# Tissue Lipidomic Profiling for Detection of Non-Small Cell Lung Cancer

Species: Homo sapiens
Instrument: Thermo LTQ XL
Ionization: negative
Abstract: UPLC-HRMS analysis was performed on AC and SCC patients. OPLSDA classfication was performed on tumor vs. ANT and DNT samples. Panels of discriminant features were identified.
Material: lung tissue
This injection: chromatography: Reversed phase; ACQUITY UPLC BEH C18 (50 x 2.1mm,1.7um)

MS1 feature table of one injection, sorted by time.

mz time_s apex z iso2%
293.9733 33 3.3e5 - -
452.2375 33 3.3e5 - -
127.0498 33 3.2e5 - -
256.9023 33 3.1e5 - -
202.1074 33 3.0e5 - -
241.0910 33 3.0e5 - -
212.0200 33 2.9e5 - -
183.0651 33 2.8e5 - -
184.0004 33 2.8e5 - -
116.0701 33 2.8e5 - -
304.0017 33 2.6e5 - -
240.0483 33 2.6e5 - -
173.0807 33 2.6e5 - -
130.0494 33 2.5e5 - -
101.0228 33 1.8e5 - -
251.9884 35 5.5e5 - -
449.1026 35 4.9e5 - -
118.9291 35 4.7e5 - -
335.0605 35 4.3e5 - -
197.0192 35 4.1e5 - -
308.9602 35 4.0e5 - -
227.9825 35 3.9e5 - -
148.0423 35 3.7e5 - -
134.0457 35 3.6e5 - -
464.8124 35 3.5e5 - -
221.9985 35 3.0e5 - -
207.9677 35 2.9e5 - -
318.0997 35 2.5e5 - -
244.9075 35 2.0e5 - -
146.0808 35 1.9e5 - -
199.0325 35 1.9e5 - -
102.0544 35 1.4e5 - -
161.0442 37 5.2e5 - -
103.0384 37 3.8e5 - -
369.2279 37 3.4e5 - -
151.0386 37 3.1e5 - -
207.1015 37 2.9e5 - -
420.2495 37 2.6e5 - -
280.0609 37 2.3e5 - -
445.2954 37 1.9e5 - -
